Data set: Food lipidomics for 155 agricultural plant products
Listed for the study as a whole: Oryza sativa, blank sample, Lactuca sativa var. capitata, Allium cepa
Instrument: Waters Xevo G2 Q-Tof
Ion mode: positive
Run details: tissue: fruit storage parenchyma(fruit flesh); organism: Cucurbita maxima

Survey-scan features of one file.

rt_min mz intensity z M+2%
6.49 865.673 1.4e3 - -
6.53 856.678 2.7e3 - -
6.55 1050.813 1.1e3 - -
6.55 1051.823 1.3e3 - -
6.55 844.681 1.5e3 - -
6.55 149.931 1.3e3 - -
6.57 690.509 1.1e3 1 -
6.58 844.685 2.1e3 - -
6.59 552.427 1.4e3 - -
6.59 845.678 1.1e3 - -
6.59 860.727 2.1e3 - -
6.60 391.283 1.8e3 - -
6.61 821.653 2.0e3 1 -
6.61 190.956 1.3e3 - -
6.61 822.648 2.0e3 - -
6.62 860.735 4.3e3 1 28
6.63 147.932 1.3e3 - -
6.63 758.559 1.2e3 - -
6.64 862.740 1.2e3 - -
6.67 1026.816 1.5e3 1 -
6.70 793.603 2.4e3 - -
6.74 807.627 6.7e3 1 -
6.74 806.620 7.1e3 - -
6.83 795.626 5.0e4 1 16
6.83 567.420 1.5e3 - -
6.84 1209.965 3.2e3 2 -
6.85 794.619 2.6e4 - -
6.86 793.611 6.8e3 - -
6.97 391.284 1.7e3 - -
7.01 147.932 1.2e3 - -
7.02 594.483 1.4e3 - -
7.02 536.433 1.5e3 - -
7.04 535.429 3.0e3 - -
7.04 864.705 2.1e3 - -
7.04 688.490 1.6e3 - -
7.07 778.616 1.2e3 - -
7.08 901.521 4.0e3 1 81
7.08 817.621 1.1e3 - -
7.09 812.653 3.2e4 1 17
7.09 796.630 4.5e3 1 -
7.09 197.081 3.6e3 1 -
7.09 750.638 2.9e3 - -
7.10 853.680 6.6e3 1 -
7.11 768.664 1.4e4 - -
7.11 859.535 6.3e3 1 -
7.11 857.535 5.6e3 1 -
7.11 751.632 3.5e3 1 -
7.11 770.671 2.2e3 1 -
7.11 749.624 1.4e3 - -
7.13 750.627 4.0e3 - -
7.16 890.720 1.7e5 1 21
7.16 931.748 1.4e4 1 22
7.16 895.679 4.7e3 1 20
7.16 688.484 1.6e3 - -
7.16 912.656 1.6e3 - -
7.16 918.752 1.4e3 1 -
7.17 1020.814 1.2e3 1 -
7.19 594.479 1.4e3 - -
7.21 853.716 1.6e3 - -
7.23 535.430 2.1e3 - -
7.23 878.727 1.6e3 1 -
7.25 840.703 1.9e3 - -
7.27 823.656 2.5e4 1 14
7.28 822.649 1.7e4 - -
7.28 688.492 1.6e3 - -
7.30 1253.020 1.7e3 - -
7.31 821.641 4.2e3 - -
7.33 866.721 8.9e3 1 22
7.33 907.751 1.6e3 - -
7.33 848.662 1.2e3 - -
7.33 908.767 1.1e3 - -
7.34 540.466 2.7e3 1 -
7.34 849.665 1.6e3 1 -
7.41 892.736 2.3e5 1 21
7.41 933.763 2.0e4 1 23
7.41 897.692 5.6e3 1 -
7.41 962.776 2.2e3 - -
7.41 920.769 1.6e3 1 -
7.41 1022.833 1.6e3 1 -
7.41 981.608 1.1e3 1 -
7.44 913.677 2.1e3 - -
7.44 535.432 2.1e3 - -
7.44 906.757 1.8e3 - -
7.44 1008.829 1.8e3 1 -
7.48 854.724 3.9e3 1 12
7.49 854.712 4.0e3 1 11
7.49 881.737 1.4e3 - -
7.53 842.722 3.1e3 1 31
7.53 880.729 1.5e3 - -
7.54 534.422 1.2e3 - -
7.56 630.583 1.7e3 - -
7.56 631.590 1.2e3 - -
7.57 892.718 1.1e3 - -
7.61 536.435 3.9e4 1 16
7.61 535.427 3.6e3 - -
7.66 868.734 2.9e5 1 21
7.66 909.761 1.9e4 1 23
7.66 873.690 4.4e3 1 -
7.66 889.667 2.4e3 1 -
7.66 984.816 1.8e3 - -
7.66 581.433 1.2e3 - -
7.69 894.750 1.7e5 1 21
7.69 935.779 1.2e4 1 28
7.75 856.735 4.4e3 - -
7.75 830.716 1.3e3 - -
7.78 880.718 1.4e3 1 -
7.79 920.763 3.2e3 1 -
7.82 844.734 1.2e4 1 15
7.82 885.769 1.7e3 - -
7.82 886.766 1.7e3 - -
7.84 766.646 2.8e4 1 14
7.84 855.517 5.1e3 1 100
7.86 882.747 2.6e3 - -
7.86 391.288 1.2e3 - -
7.90 884.764 2.1e3 - -
7.90 892.684 1.9e3 - -
7.91 870.750 3.1e5 1 20
7.91 911.778 2.2e4 1 23
7.91 875.708 6.4e3 1 19
7.91 986.837 2.7e3 - -
7.91 1000.854 1.9e3 - -
7.91 940.800 1.5e3 1 -
7.94 688.488 2.1e3 1 -
7.94 944.822 1.4e3 1 -
7.96 670.614 1.7e3 - -
7.99 896.767 9.5e4 1 23
7.99 937.796 7.2e3 1 -
7.99 832.734 3.1e3 1 -
8.00 901.725 2.8e3 1 22
8.00 794.720 1.8e3 1 -
8.00 910.790 1.4e3 - -
8.02 939.817 1.6e3 - -
8.03 858.753 3.2e3 1 -
8.05 658.612 8.6e3 1 9
8.05 699.640 1.9e3 - -
8.06 641.581 1.8e3 1 17
8.07 922.786 3.1e3 1 26
8.07 820.739 2.3e3 1 -
8.07 782.719 1.5e3 1 -
8.09 391.280 1.3e3 - -
8.12 884.758 2.1e3 1 -
8.16 887.777 1.2e4 1 -
8.16 851.710 3.7e3 1 -
8.16 867.689 1.6e3 - -
8.16 860.765 1.2e3 - -
8.16 976.847 1.2e3 - -
8.18 846.752 1.5e5 1 19
8.18 916.802 1.8e3 1 19
8.18 962.839 1.8e3 1 30
8.20 887.783 9.0e3 - -
8.21 872.765 1.9e5 1 21
8.21 913.792 1.3e4 1 -
8.21 877.724 4.0e3 1 -
8.21 988.852 2.2e3 - -
8.21 886.778 1.2e3 - -
8.24 1003.819 2.6e3 1 31
8.24 893.697 2.2e3 - -
8.28 898.778 4.4e4 1 22
8.28 940.812 3.5e3 - -
8.28 1021.815 2.5e3 - -
8.29 834.750 1.7e3 1 -
8.31 903.734 1.9e3 - -
8.31 796.731 1.9e3 - -
8.32 940.830 2.2e3 - -
8.33 672.625 6.6e3 1 14
8.33 901.778 1.8e3 - -
8.33 713.655 1.3e3 - -
8.34 939.806 4.9e3 - -
8.34 941.820 1.4e3 - -
8.38 822.748 6.5e3 1 13
8.38 536.432 1.1e3 - -
8.39 924.792 3.0e3 1 48
8.39 860.767 2.3e3 1 -
8.39 391.282 1.8e3 1 -
8.41 886.782 1.6e3 - -
8.43 863.773 1.1e3 - -
8.44 890.794 8.1e3 1 16
8.44 964.844 1.6e3 1 33
8.44 862.786 1.2e3 - -
8.45 853.720 4.8e3 1 14
8.47 848.763 1.2e5 1 20
8.47 889.791 1.2e4 1 21
8.47 869.692 2.5e3 1 -
8.47 918.807 1.4e3 1 -
8.51 924.798 2.6e3 1 -
8.51 895.707 1.6e3 1 -
8.52 874.780 8.1e4 1 19
8.52 915.806 6.3e3 1 24
8.52 879.731 3.5e3 - -
8.52 810.748 1.4e3 1 33
8.55 686.641 1.5e4 1 13
8.55 727.668 2.9e3 1 -
8.55 670.616 1.2e3 - -
8.58 992.777 1.8e3 - -
8.58 391.286 1.5e3 - -
8.60 993.784 6.8e3 1 -
8.61 942.828 1.8e3 - -
8.61 836.768 1.6e3 1 -
8.61 690.619 1.2e3 - -
8.63 1049.847 1.7e3 1 -
